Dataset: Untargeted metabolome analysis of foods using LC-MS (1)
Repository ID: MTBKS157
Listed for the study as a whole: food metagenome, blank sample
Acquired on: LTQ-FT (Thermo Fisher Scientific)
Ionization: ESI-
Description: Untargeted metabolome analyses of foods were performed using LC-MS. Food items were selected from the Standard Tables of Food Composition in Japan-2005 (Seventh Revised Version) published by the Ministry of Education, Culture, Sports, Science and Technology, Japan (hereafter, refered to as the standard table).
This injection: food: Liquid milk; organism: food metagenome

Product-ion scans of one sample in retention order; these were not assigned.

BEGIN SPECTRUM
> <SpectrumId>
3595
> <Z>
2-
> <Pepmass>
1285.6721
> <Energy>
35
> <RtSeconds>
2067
m/z intensidade
1264.742 100.0
1480.188 93.2
860.248 55.4
1149.602 43.2
1228.116 32.4
1989.690 25.2
1259.134 25.2
1198.521 23.4
1976.919 17.6
870.484 16.0
1918.986 14.8
1983.473 11.5
1871.726 9.9
1190.857 7.5
1346.518 6.6
724.443 5.9
1265.979 5.0
1191.774 4.6
END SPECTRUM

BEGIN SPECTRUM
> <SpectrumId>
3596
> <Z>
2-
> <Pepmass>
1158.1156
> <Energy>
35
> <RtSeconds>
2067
m/z intensidade
1136.576 100.0
1127.629 31.6
1140.507 16.5
1128.384 13.6
1135.593 12.2
1987.669 12.2
1141.507 9.3
1137.522 9.0
1727.046 7.2
1118.961 7.2
974.236 6.8
1598.987 4.7
1245.583 4.7
1134.089 4.4
1114.435 4.3
918.649 4.2
958.694 4.1
1580.726 3.9
END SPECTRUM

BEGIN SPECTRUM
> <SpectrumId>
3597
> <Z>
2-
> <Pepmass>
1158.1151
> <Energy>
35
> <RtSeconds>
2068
m/z intensidade
1136.573 100.0
1127.768 62.3
1137.315 38.8
1128.678 28.7
928.485 20.8
1140.807 18.2
1114.684 17.9
1143.663 13.5
1121.603 12.7
1141.676 12.1
1068.259 7.3
891.078 6.2
1055.052 6.2
1455.707 6.0
937.047 5.5
1599.095 5.2
1597.969 4.8
1101.198 4.3
END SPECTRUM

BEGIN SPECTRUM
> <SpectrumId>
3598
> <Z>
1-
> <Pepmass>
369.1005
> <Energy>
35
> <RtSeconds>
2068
m/z intensidade
323.112 100.0
254.031 4.3
END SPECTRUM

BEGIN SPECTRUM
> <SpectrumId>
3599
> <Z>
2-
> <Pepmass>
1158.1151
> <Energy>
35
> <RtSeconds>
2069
m/z intensidade
1977.721 100.0
1136.181 66.5
1127.233 18.9
1127.979 10.4
863.214 9.9
1142.939 6.8
1070.479 6.2
1131.979 5.4
1139.801 5.2
928.883 4.8
1118.320 4.4
940.551 4.4
1105.231 4.3
1244.830 4.2
918.747 4.2
1137.923 4.0
1410.864 4.0
1083.578 4.0
END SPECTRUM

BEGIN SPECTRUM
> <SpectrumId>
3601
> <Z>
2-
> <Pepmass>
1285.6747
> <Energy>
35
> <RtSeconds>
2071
m/z intensidade
830.362 100.0
582.695 52.1
1671.169 45.6
1522.774 39.5
1105.852 36.6
991.451 34.4
1982.730 34.0
1993.552 30.3
1989.329 27.8
1077.699 26.7
1964.366 23.6
1595.296 23.0
1367.507 22.8
1972.564 21.2
1991.706 19.4
END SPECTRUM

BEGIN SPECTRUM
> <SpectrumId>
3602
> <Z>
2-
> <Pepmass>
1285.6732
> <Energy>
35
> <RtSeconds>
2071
m/z intensidade
1187.222 100.0
1268.612 95.0
1256.749 67.6
1986.476 58.7
1998.723 54.8
1991.348 52.5
1267.566 47.0
1945.358 34.8
1969.755 34.7
1922.922 24.2
1995.902 19.6
1943.219 14.6
1973.429 11.8
END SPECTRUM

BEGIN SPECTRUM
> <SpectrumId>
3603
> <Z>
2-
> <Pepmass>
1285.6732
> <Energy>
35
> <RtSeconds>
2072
m/z intensidade
1260.730 100.0
1195.011 89.1
1236.021 46.1
1265.947 37.9
1268.190 27.8
1612.250 26.0
1985.372 24.3
1927.730 20.1
1262.324 19.8
1994.259 17.8
1141.402 16.9
1878.160 8.6
1982.876 7.9
1139.893 7.3
END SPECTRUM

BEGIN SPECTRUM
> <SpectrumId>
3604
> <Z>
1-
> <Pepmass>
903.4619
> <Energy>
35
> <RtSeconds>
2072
m/z intensidade
859.476 100.0
815.550 28.1
873.613 5.1
829.445 5.1
841.538 4.7
885.526 4.2
797.397 2.8
771.418 2.1
END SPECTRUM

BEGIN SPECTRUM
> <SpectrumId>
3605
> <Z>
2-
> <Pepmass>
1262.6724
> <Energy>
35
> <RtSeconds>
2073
m/z intensidade
1247.954 100.0
1232.927 40.5
1238.974 34.9
1514.105 13.5
1218.123 8.1
1224.061 7.1
1610.845 6.6
1245.278 5.7
1011.604 4.6
1033.601 4.1
1515.022 4.0
930.669 3.8
981.474 3.8
1241.851 3.7
1611.856 3.6
1018.495 3.5
1226.956 3.2
1229.933 2.8
END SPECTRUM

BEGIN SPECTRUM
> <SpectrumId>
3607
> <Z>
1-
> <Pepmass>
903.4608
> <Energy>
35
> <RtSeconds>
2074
m/z intensidade
859.448 100.0
815.551 20.9
829.593 5.0
873.523 4.6
885.482 4.5
841.533 4.2
END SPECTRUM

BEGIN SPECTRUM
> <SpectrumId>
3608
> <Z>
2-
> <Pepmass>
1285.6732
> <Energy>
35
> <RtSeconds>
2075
m/z intensidade
1935.312 100.0
1783.439 57.5
1246.073 43.4
1480.328 43.3
1259.064 26.0
1997.688 24.2
1952.323 23.9
1997.076 22.1
1970.856 17.5
1334.242 16.0
1232.450 15.2
860.303 13.2
1916.361 9.7
1985.127 8.9
1906.373 7.8
1884.061 5.9
END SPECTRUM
